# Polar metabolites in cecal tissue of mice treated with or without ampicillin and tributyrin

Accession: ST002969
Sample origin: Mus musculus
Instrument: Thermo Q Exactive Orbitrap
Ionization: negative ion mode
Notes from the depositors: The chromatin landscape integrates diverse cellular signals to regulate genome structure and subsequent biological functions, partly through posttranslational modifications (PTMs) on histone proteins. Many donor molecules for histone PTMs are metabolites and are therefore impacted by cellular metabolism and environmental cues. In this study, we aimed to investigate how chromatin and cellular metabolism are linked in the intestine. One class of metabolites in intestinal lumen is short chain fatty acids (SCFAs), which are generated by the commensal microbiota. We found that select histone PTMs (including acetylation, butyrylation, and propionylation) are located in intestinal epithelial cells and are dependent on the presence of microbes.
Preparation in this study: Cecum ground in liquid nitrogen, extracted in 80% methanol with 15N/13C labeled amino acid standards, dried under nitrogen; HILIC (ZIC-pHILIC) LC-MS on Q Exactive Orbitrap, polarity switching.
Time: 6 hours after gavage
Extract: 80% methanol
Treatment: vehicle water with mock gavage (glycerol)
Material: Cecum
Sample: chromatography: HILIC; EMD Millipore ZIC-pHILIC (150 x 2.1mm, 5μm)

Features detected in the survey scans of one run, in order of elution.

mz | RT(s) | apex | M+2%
202.073 | 348 | 3.0e4 | -
536.266 | 348 | 3.1e4 | -
125.024 | 350 | 7.5e4 | -
471.311 | 350 | 1.9e5 | -
61.009 | 352 | 1.2e5 | -
273.128 | 352 | 6.4e4 | -
76.970 | 352 | 3.7e4 | -
137.941 | 352 | 3.7e4 | -
61.024 | 352 | 3.6e4 | -
204.981 | 352 | 3.4e4 | -
227.056 | 352 | 3.4e4 | -
96.960 | 352 | 3.2e4 | -
383.080 | 353 | 1.0e5 | -
316.117 | 353 | 4.4e4 | -
277.135 | 353 | 4.4e4 | -
338.197 | 353 | 4.2e4 | -
60.931 | 353 | 3.9e4 | -
194.906 | 353 | 3.6e4 | -
552.294 | 354 | 3.0e4 | -
102.056 | 355 | 2.2e5 | -
61.008 | 355 | 1.3e5 | -
112.017 | 355 | 7.8e4 | -
233.012 | 355 | 4.4e4 | -
60.962 | 355 | 3.5e4 | -
121.052 | 357 | 3.1e5 | -
120.057 | 357 | 3.0e5 | -
133.052 | 357 | 2.9e5 | -
131.036 | 357 | 2.4e5 | -
107.025 | 357 | 2.2e5 | -
105.046 | 357 | 2.0e5 | -
159.068 | 357 | 2.0e5 | -
148.052 | 357 | 2.0e5 | -
163.063 | 357 | 1.7e5 | -
122.036 | 357 | 1.6e5 | -
150.067 | 357 | 1.5e5 | -
186.078 | 357 | 1.5e5 | -
96.057 | 357 | 1.4e5 | -
60.978 | 357 | 1.3e5 | -
173.083 | 357 | 1.3e5 | -
134.072 | 357 | 1.2e5 | -
175.062 | 357 | 1.1e5 | -
149.047 | 357 | 1.0e5 | -
93.009 | 357 | 1.0e5 | -
144.057 | 357 | 9.5e4 | -
177.078 | 357 | 8.7e4 | -
135.068 | 357 | 8.6e4 | -
126.936 | 357 | 8.5e4 | -
191.057 | 357 | 8.3e4 | -
162.078 | 357 | 8.0e4 | -
198.078 | 357 | 8.0e4 | -
189.078 | 357 | 6.8e4 | -
104.026 | 357 | 6.8e4 | -
160.063 | 357 | 6.6e4 | -
100.041 | 357 | 5.4e4 | -
174.078 | 357 | 5.3e4 | -
116.035 | 357 | 5.3e4 | -
138.031 | 357 | 5.2e4 | -
94.041 | 357 | 5.1e4 | -
140.047 | 357 | 5.0e4 | -
117.021 | 357 | 4.9e4 | -
148.063 | 357 | 4.9e4 | -
97.004 | 357 | 4.7e4 | -
112.040 | 357 | 4.2e4 | -
135.056 | 357 | 4.2e4 | -
216.089 | 357 | 3.9e4 | -
111.057 | 357 | 3.7e4 | -
115.015 | 357 | 3.3e4 | -
240.064 | 357 | 3.3e4 | -
519.308 | 358 | 5.0e4 | -
73.016 | 359 | 2.7e5 | -
130.041 | 359 | 2.2e5 | -
118.041 | 359 | 2.2e5 | -
157.052 | 359 | 1.9e5 | -
147.068 | 359 | 1.4e5 | -
81.046 | 359 | 1.4e5 | -
138.067 | 359 | 1.3e5 | -
108.057 | 359 | 1.3e5 | -
98.025 | 359 | 1.2e5 | -
162.067 | 359 | 7.9e4 | -
121.041 | 359 | 7.7e4 | -
116.025 | 359 | 6.4e4 | -
135.031 | 359 | 6.0e4 | -
161.083 | 359 | 6.0e4 | -
128.933 | 359 | 5.7e4 | -
120.020 | 359 | 5.7e4 | -
150.031 | 359 | 5.6e4 | -
187.062 | 359 | 5.4e4 | -
190.073 | 359 | 5.2e4 | -
84.020 | 359 | 5.1e4 | -
87.071 | 359 | 5.1e4 | -
135.020 | 359 | 4.9e4 | -
89.015 | 359 | 4.6e4 | -
152.046 | 359 | 4.6e4 | -
201.077 | 359 | 4.4e4 | -
200.094 | 359 | 4.0e4 | -
132.020 | 359 | 3.1e4 | -
329.233 | 359 | 3.0e4 | -
218.997 | 361 | 1.0e5 | -
204.034 | 361 | 8.8e4 | -
128.018 | 361 | 8.3e4 | -
